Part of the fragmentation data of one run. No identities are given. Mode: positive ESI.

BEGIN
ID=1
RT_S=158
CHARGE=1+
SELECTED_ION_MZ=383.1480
# m/z,intensidade
81.0704,1
109.1014,1
210.0898,1
323.1293,1
327.0785,2
343.1356,30
360.0282,1
363.1418,14
383.1482,100
END

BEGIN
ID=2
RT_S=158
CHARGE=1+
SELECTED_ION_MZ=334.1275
# m/z,intensidade
95.0856,1
109.1014,2
274.1092,3
294.1151,100
314.1213,72
317.2908,1
334.1276,36
END

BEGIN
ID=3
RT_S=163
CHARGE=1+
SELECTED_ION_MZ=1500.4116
# m/z,intensidade
104.1075,28
149.0450,35
167.0560,56
221.0845,25
225.0434,72
239.0951,90
240.0964,21
285.0086,32
299.0623,100
300.0636,23
355.0709,55
356.0710,17
359.0288,60
360.0302,21
END

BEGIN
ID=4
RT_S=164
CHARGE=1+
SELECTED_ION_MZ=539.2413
# m/z,intensidade
104.1069,4
109.0556,3
111.0809,4
147.0800,10
183.0007,3
184.0729,6
191.2254,3
211.0936,4
273.8036,3
327.0044,3
373.0717,4
375.1780,9
377.1947,6
539.2443,100
END

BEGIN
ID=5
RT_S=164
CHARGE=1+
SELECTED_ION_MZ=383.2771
# m/z,intensidade
81.0527,2
81.0707,3
95.0858,1
99.0633,6
109.1016,1
210.0912,3
309.2405,14
327.0785,4
343.1355,76
344.1390,6
360.0298,2
363.1416,40
364.1463,3
383.2769,100
END

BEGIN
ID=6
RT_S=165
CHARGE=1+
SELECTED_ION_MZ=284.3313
# m/z,intensidade
60.0816,1
284.3313,100
END

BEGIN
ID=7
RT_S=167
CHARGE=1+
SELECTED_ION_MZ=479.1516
# m/z,intensidade
97.0112,100
479.1517,7
END

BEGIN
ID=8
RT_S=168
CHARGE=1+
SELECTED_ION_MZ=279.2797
# m/z,intensidade
201.0466,1
219.0574,1
279.2798,100
END

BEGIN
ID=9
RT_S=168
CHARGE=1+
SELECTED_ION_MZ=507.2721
# m/z,intensidade
97.0112,2
124.1124,1
138.0495,3
177.1100,1
184.0733,1
195.1209,1
273.1328,1
341.1943,1
343.2097,1
359.2093,2
507.2731,100
END

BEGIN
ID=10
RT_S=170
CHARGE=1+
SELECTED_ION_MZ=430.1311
# m/z,intensidade
97.0112,100
430.1314,6
END

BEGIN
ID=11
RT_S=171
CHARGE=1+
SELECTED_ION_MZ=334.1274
# m/z,intensidade
109.1019,1
274.1088,4
294.1150,100
314.1213,76
334.1272,35
END

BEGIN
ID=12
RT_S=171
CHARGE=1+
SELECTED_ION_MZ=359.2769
# m/z,intensidade
63.0423,1
73.0475,1
81.0529,2
81.0704,1
91.0578,1
99.0633,5
183.0809,1
189.1283,1
216.2194,2
240.2323,7
267.2105,1
285.2408,7
359.2771,100
END

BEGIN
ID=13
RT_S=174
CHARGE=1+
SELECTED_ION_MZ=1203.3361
# m/z,intensidade
91.0579,29
104.1074,33
149.0449,25
167.0555,63
221.0849,27
225.0433,56
239.0950,79
285.0109,35
299.0619,100
300.0621,29
355.0704,57
356.0723,26
359.0291,80
360.0268,29
END

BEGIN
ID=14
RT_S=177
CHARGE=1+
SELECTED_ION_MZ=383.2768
# m/z,intensidade
81.0529,2
81.0705,2
99.0634,5
210.0913,2
309.2402,12
343.1356,46
344.1400,3
360.0295,1
363.1417,23
364.1440,1
383.2771,100
END

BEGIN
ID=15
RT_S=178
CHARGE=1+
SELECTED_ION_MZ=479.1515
# m/z,intensidade
86.0970,2
97.0112,100
163.0157,1
419.2582,1
479.1524,7
END

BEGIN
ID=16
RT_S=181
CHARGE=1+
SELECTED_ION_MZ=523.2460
# m/z,intensidade
60.0815,2
86.0970,6
104.1075,2
125.0003,3
184.0736,100
185.0771,13
523.2503,4
END

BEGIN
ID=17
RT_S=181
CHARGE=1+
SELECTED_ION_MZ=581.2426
# m/z,intensidade
57.0706,24
83.0497,13
147.1170,17
184.0732,5
215.2436,9
227.0465,3
239.0471,14
295.1088,4
337.0240,76
393.0865,45
413.0565,5
469.1182,34
525.1810,100
581.2438,93
END

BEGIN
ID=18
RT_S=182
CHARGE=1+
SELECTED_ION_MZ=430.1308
# m/z,intensidade
97.0111,100
430.1310,6
END

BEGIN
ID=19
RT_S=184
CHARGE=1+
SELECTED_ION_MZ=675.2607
# m/z,intensidade
60.9205,19
86.0975,9
93.9429,7
104.1072,8
184.0735,100
194.9585,7
444.4716,10
633.6350,9
END

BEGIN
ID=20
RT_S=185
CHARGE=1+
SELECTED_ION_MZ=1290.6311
# m/z,intensidade
104.1072,4
147.1170,1
239.0464,1
337.0236,6
393.0869,12
469.1162,5
525.1811,33
581.2433,100
582.2480,1
637.3059,80
END

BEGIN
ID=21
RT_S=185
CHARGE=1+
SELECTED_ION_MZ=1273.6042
# m/z,intensidade
104.1074,2
147.1172,2
239.0466,2
295.1102,1
337.0235,15
393.0866,16
469.1178,8
525.1808,42
581.2433,100
637.3062,43
706.3665,2
END

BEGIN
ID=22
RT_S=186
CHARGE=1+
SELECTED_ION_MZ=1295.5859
# m/z,intensidade
659.2879,100
END

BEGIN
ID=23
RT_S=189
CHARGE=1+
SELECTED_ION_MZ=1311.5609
# m/z,intensidade
104.1074,21
146.9824,3
184.0737,4
284.8271,2
294.9641,3
311.7221,3
326.1647,3
616.7827,3
659.2866,8
675.2621,100
701.6382,4
END

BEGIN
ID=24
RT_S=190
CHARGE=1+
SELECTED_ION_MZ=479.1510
# m/z,intensidade
86.0971,5
97.0112,100
163.0157,2
419.2563,1
479.1524,7
END

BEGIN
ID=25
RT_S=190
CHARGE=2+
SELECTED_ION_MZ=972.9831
# m/z,intensidade
337.0247,5
393.0864,9
469.1184,3
525.1813,28
526.1835,5
581.2437,100
582.2469,23
583.2501,2
637.3064,97
638.3099,28
639.3115,3
END

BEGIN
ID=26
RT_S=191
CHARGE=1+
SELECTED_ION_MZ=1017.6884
# m/z,intensidade
86.0970,4
104.1076,7
125.0002,1
184.0736,100
478.3301,2
496.3406,10
504.3424,1
522.3554,6
713.0178,1
END

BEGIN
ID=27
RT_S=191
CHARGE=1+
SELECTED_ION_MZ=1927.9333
# m/z,intensidade
216.6038,3
337.0244,6
393.0870,8
394.0895,1
469.1180,4
525.1812,30
526.1840,8
581.2437,94
582.2468,29
637.3063,100
638.3097,37
639.3140,1
END

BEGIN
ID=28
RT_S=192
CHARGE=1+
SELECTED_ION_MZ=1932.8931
# m/z,intensidade
659.2883,100
660.2916,41
END

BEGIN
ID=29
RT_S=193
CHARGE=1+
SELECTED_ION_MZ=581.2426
# m/z,intensidade
57.0701,23
83.0498,14
91.0550,4
141.0691,3
147.1171,17
163.0150,3
239.0473,14
295.1084,3
337.0240,77
393.0867,44
413.0574,5
469.1180,37
525.1810,100
581.2437,92
END

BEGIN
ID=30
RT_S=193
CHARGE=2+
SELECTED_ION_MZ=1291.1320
# m/z,intensidade
301.6330,3
337.0238,2
393.0880,3
469.1180,1
525.1811,18
526.1844,3
581.2439,77
582.2474,15
637.3067,100
638.1879,1
638.3098,24
706.4719,1
706.6072,1
END

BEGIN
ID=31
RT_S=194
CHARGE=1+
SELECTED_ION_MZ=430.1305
# m/z,intensidade
97.0112,100
430.1312,6
END

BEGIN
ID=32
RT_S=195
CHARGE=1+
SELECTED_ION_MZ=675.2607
# m/z,intensidade
60.9195,52
63.9273,15
184.0735,89
298.9220,19
301.6840,47
425.4533,15
437.7066,16
462.8302,16
551.1380,18
675.2626,100
END

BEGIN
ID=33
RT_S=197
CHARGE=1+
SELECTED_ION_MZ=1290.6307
# m/z,intensidade
104.1077,1
147.1169,1
337.0246,6
393.0886,9
469.1185,5
525.1811,31
551.7731,1
581.2437,100
582.2469,2
637.3065,95
638.3091,2
706.2961,2
END

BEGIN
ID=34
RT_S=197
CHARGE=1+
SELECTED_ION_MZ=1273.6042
# m/z,intensidade
147.1169,2
239.0468,2
337.0241,14
393.0867,15
393.1438,1
469.1185,7
525.1811,37
581.2435,100
582.2433,1
637.3065,43
END

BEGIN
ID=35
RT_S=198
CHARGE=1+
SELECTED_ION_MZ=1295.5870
# m/z,intensidade
215.3799,2
215.4032,2
659.2881,100
END

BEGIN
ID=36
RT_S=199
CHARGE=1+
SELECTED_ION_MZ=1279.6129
# m/z,intensidade
104.1074,1
216.8773,1
216.9040,1
299.0623,1
375.1901,1
642.3137,2
643.3145,67
660.3268,3
661.3253,100
684.3388,1
1279.6160,3
END

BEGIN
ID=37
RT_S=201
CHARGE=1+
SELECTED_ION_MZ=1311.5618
# m/z,intensidade
91.8899,1
104.1074,20
126.0410,1
131.0060,1
146.9823,2
184.0736,4
203.0881,1
485.2659,2
536.4157,1
546.9374,1
659.2904,8
675.2615,100
676.2650,2
706.7325,4
END

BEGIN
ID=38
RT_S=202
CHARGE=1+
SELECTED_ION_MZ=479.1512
# m/z,intensidade
86.0971,4
97.0112,100
479.1518,7
END

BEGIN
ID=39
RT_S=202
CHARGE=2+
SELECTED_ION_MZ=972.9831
# m/z,intensidade
147.1172,2
215.1347,12
337.0240,6
338.0256,1
393.0864,6
469.1187,3
525.1806,27
526.1880,5
581.2438,100
582.2473,24
583.2468,2
637.3065,98
638.3099,31
639.3114,3
END

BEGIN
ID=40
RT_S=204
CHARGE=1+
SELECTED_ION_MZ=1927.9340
# m/z,intensidade
337.0242,4
393.0866,8
394.0905,1
469.1179,3
525.1812,26
526.1844,7
581.2438,88
582.2471,28
637.3065,100
638.3099,38
639.3162,2
END

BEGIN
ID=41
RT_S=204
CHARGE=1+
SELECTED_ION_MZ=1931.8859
# m/z,intensidade
581.2448,1
582.2462,1
637.3077,1
638.3083,1
659.2885,100
660.2924,2
END

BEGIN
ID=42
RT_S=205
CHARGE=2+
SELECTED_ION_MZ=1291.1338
# m/z,intensidade
337.0232,2
393.0887,4
469.1172,2
525.1813,18
526.1888,3
581.2438,80
582.2468,15
637.3066,100
638.3104,23
END

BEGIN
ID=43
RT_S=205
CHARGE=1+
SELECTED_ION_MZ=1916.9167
# m/z,intensidade
642.3148,3
643.3144,70
644.3178,27
660.3247,4
661.3250,100
662.3283,39
684.3418,2
713.1060,1
1279.6161,9
1280.6178,14
END

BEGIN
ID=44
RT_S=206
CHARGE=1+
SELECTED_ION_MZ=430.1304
# m/z,intensidade
97.0112,100
430.1314,7
END

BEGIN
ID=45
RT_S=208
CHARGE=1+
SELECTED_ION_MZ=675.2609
# m/z,intensidade
184.0735,55
216.8449,51
216.8684,93
216.8894,25
278.3122,18
339.8104,19
666.6639,22
675.2535,100
END

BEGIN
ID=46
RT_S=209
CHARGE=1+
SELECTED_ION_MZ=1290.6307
# m/z,intensidade
147.1167,1
337.0239,6
393.0854,9
469.1154,5
509.9102,1
525.0915,1
525.1808,30
581.2435,100
582.2470,3
637.3062,92
638.3088,4
706.3496,3
737.5463,1
1046.9102,1
END

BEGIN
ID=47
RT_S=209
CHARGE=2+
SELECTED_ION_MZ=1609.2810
# m/z,intensidade
393.0883,3
525.1812,14
526.1843,2
581.2434,66
582.2463,14
583.2472,1
637.3062,100
638.3095,26
639.3116,3
END

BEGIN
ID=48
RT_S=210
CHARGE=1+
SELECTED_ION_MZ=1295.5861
# m/z,intensidade
215.3881,2
215.4097,1
659.2883,100
660.2960,1
END

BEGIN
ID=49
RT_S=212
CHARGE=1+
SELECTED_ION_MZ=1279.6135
# m/z,intensidade
239.0953,1
375.1908,2
393.2000,1
642.3129,2
643.3143,76
660.3273,3
661.3251,100
684.3427,2
1279.6246,3
END

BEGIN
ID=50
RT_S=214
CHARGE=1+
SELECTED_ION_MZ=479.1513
# m/z,intensidade
97.0112,100
215.1465,4
479.1514,7
END

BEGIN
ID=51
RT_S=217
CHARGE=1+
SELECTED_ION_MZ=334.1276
# m/z,intensidade
69.0704,1
81.0704,1
95.0861,2
107.0858,1
109.1016,1
123.0807,3
179.1434,4
216.9160,3
274.1088,4
277.2168,3
294.1151,100
314.1213,72
334.1275,36
END

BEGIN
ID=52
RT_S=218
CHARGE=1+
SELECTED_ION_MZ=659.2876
# m/z,intensidade
60.9177,1
60.9210,1
67.0369,1
68.9108,1
89.0602,1
133.0870,1
141.0105,1
184.0744,1
389.4060,1
391.1649,1
419.2490,1
456.7371,1
623.9713,1
659.2880,100
END

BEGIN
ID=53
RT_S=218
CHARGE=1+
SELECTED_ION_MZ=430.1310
# m/z,intensidade
97.0112,100
215.9662,3
430.1311,6
END

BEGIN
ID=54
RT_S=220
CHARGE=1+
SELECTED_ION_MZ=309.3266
# m/z,intensidade
217.2403,1
286.0114,1
309.3271,100
END

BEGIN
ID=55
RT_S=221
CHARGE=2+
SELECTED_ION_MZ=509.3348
# m/z,intensidade
57.0706,4
120.9665,9
145.9981,3
184.0733,5
195.0034,7
216.4231,7
223.0522,14
346.3340,21
386.3265,4
397.0606,3
448.2848,16
453.1222,5
466.2927,100
509.3393,12
END

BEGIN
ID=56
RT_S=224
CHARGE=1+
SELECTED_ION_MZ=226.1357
# m/z,intensidade
151.0882,1
184.0734,2
208.1251,1
218.8016,1
226.1359,100
END

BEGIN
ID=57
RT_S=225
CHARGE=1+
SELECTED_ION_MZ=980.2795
# m/z,intensidade
73.0475,33
91.0580,40
149.0452,19
167.0559,44
221.0847,16
225.0432,40
239.0954,59
285.0106,23
299.0621,100
344.9766,15
355.0707,46
359.0290,83
415.0381,18
429.0909,18
END

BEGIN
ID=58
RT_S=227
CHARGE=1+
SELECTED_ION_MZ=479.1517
# m/z,intensidade
97.0112,100
215.3653,2
215.3888,1
215.6347,1
479.1516,7
END

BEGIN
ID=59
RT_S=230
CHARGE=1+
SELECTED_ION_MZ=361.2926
# m/z,intensidade
63.0422,1
81.0529,1
99.0633,5
287.2560,6
361.2925,100
END

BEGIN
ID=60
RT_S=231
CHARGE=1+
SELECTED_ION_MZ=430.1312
# m/z,intensidade
97.0112,100
430.1316,6
END

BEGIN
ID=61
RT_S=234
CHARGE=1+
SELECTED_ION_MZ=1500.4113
# m/z,intensidade
149.0453,28
167.0557,52
221.0845,30
225.0433,72
239.0954,94
240.0965,22
285.0086,26
299.0619,100
300.0633,28
344.9756,17
355.0699,53
356.0710,20
359.0294,65
360.0297,20
END

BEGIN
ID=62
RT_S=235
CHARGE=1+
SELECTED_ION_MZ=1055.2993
# m/z,intensidade
73.0475,51
91.0581,37
149.0450,32
167.0558,48
221.0845,23
225.0431,50
239.0953,67
285.0101,34
299.0621,100
300.0622,35
355.0699,72
356.0708,36
359.0293,54
360.0302,27
END

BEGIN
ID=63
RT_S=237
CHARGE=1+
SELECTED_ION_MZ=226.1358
# m/z,intensidade
151.0883,1
184.0735,1
208.1253,1
218.8029,1
226.1358,100
END

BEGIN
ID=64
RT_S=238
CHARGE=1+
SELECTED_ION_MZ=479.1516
# m/z,intensidade
97.0112,100
215.3668,3
479.1516,7
END

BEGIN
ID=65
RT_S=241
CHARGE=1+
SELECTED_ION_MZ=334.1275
# m/z,intensidade
216.1290,3
274.1085,3
294.1150,100
314.1212,72
334.1264,34
END

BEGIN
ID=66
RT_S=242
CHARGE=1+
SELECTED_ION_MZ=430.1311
# m/z,intensidade
97.0112,100
430.1315,6
END

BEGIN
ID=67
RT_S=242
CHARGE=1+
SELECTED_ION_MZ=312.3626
# m/z,intensidade
60.0815,1
312.3626,100
END

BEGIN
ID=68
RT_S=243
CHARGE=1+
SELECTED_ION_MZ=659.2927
# m/z,intensidade
60.9183,2
81.0707,1
89.0603,2
93.0705,1
95.0862,1
105.0708,1
109.1017,1
135.1172,1
184.0740,1
253.1977,1
301.6806,2
391.1662,2
412.4904,1
659.2875,100
END

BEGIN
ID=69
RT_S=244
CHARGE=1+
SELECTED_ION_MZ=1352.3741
# m/z,intensidade
149.0449,27
167.0561,49
221.0841,29
225.0432,67
239.0951,100
285.0099,32
299.0618,91
300.0630,26
301.0602,21
355.0700,66
356.0714,19
359.0287,70
360.0316,24
361.0271,18
END

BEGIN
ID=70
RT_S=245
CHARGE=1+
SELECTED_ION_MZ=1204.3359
# m/z,intensidade
91.0579,38
149.0450,29
167.0555,68
221.0841,27
225.0431,65
239.0952,82
285.0099,35
299.0619,100
300.0632,34
301.0589,20
355.0701,57
359.0289,71
360.0285,28
361.0283,22
END

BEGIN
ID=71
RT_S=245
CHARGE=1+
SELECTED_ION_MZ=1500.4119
# m/z,intensidade
149.0447,28
167.0557,52
221.0847,27
225.0431,57
239.0952,95
240.0969,17
285.0099,29
299.0623,100
300.0635,23
355.0702,56
356.0717,16
359.0291,56
360.0301,15
429.0891,13
END

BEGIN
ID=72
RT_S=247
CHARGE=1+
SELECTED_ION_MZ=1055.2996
# m/z,intensidade
73.0475,54
91.0580,38
149.0453,31
167.0557,54
221.0847,25
225.0430,45
239.0953,75
285.0099,35
299.0619,100
300.0617,29
355.0702,67
356.0712,35
359.0291,60
360.0294,24
END

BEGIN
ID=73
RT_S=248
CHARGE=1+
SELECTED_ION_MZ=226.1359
# m/z,intensidade
151.0886,1
208.1255,1
226.1358,100
END

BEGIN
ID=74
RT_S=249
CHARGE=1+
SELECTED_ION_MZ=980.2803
# m/z,intensidade
73.0475,33
91.0580,42
149.0453,23
167.0559,49
221.0848,19
225.0435,43
239.0951,58
285.0099,28
299.0621,100
344.9772,17
355.0700,46
359.0292,87
415.0388,22
429.0894,21
END

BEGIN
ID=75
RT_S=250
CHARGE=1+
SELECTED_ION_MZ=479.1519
# m/z,intensidade
97.0112,100
215.0221,3
215.0461,1
479.1521,7
END

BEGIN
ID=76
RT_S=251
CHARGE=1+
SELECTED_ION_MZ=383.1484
# m/z,intensidade
81.0704,1
109.1013,1
210.0901,1
215.1618,3
327.0770,1
343.1357,29
360.0289,1
363.1419,15
383.1481,100
END

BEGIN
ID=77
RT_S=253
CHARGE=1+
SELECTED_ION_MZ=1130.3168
# m/z,intensidade
91.0580,47
149.0450,34
167.0557,61
221.0843,30
225.0432,64
239.0953,90
285.0095,41
299.0620,100
300.0627,31
355.0706,67
356.0716,31
357.0671,27
359.0289,78
360.0290,28
END

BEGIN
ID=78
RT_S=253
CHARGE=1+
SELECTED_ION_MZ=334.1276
# m/z,intensidade
274.1091,3
294.1151,100
314.1212,76
334.1274,36
END

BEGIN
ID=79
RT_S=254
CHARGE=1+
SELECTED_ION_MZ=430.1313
# m/z,intensidade
85.0290,4
86.0325,1
97.0112,100
311.2949,10
430.1320,6
END

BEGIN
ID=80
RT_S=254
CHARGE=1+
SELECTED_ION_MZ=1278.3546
# m/z,intensidade
91.0577,22
149.0452,28
167.0558,52
218.2691,32
221.0848,31
225.0431,63
239.0951,100
285.0094,30
299.0622,89
300.0629,24
355.0696,53
356.0699,23
359.0287,61
360.0296,25
END

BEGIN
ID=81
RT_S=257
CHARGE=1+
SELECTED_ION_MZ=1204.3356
# m/z,intensidade
91.0579,34
149.0453,29
167.0555,59
215.8917,41
221.0839,26
225.0433,53
239.0951,89
285.0093,27
299.0618,100
300.0625,32
355.0699,50
356.0698,22
359.0284,73
360.0292,27
END

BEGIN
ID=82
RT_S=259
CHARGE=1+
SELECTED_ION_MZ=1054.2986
# m/z,intensidade
73.0475,46
91.0579,32
149.0450,24
167.0556,44
221.0847,23
225.0431,44
239.0953,75
281.0509,17
285.0099,35
299.0620,100
344.9768,17
355.0702,83
359.0289,69
415.0360,21
END

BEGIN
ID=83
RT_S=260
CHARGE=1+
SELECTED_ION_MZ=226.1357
# m/z,intensidade
151.0884,1
184.0731,1
184.0891,1
208.1246,1
226.1358,100
END

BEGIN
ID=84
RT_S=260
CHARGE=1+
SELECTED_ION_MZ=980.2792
# m/z,intensidade
73.0475,32
91.0580,37
149.0452,20
167.0556,42
221.0852,16
225.0433,41
239.0952,60
285.0100,21
299.0620,100
344.9776,13
355.0704,46
359.0287,71
415.0377,18
429.0882,19
END

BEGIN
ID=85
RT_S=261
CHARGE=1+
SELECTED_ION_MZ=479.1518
# m/z,intensidade
97.0112,100
215.0220,4
479.1516,8
END

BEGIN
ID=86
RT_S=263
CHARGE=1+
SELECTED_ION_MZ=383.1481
# m/z,intensidade
81.0704,1
95.0859,1
109.1011,1
210.0901,1
217.0520,2
327.0789,1
343.1356,31
360.0302,1
363.1420,15
383.1482,100
END

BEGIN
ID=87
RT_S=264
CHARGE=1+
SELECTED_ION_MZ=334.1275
# m/z,intensidade
274.1093,3
294.1151,100
314.1213,69
334.1277,33
END

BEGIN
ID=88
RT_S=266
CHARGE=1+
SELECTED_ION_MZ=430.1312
# m/z,intensidade
85.0290,4
97.0112,100
311.2947,14
430.1321,7
END

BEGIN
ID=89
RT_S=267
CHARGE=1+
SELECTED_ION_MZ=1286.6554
# m/z,intensidade
104.1075,20
125.0004,2
184.0736,100
506.3604,5
524.3718,22
END

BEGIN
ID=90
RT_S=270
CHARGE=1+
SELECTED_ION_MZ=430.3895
# m/z,intensidade
97.0112,100
98.0150,2
311.2948,22
430.3882,4
END

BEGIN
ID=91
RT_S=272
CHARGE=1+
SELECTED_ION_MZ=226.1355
# m/z,intensidade
94.0658,1
151.0883,1
184.0735,1
208.1246,1
226.1358,100
END

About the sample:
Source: Danio rerio
Instrument: Thermo Q Exactive HF-X Orbitrap
Study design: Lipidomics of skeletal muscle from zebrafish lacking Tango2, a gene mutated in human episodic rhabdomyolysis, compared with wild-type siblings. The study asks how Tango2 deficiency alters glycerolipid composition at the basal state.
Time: 4 weeks
Material: muscle
Genotype: wild type
Method: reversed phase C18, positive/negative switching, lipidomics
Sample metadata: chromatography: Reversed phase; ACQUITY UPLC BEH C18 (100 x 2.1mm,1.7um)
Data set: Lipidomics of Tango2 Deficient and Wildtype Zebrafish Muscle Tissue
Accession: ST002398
